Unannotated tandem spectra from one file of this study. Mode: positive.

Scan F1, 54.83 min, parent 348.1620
<peaks>
(348.1620, 1000)
</peaks>
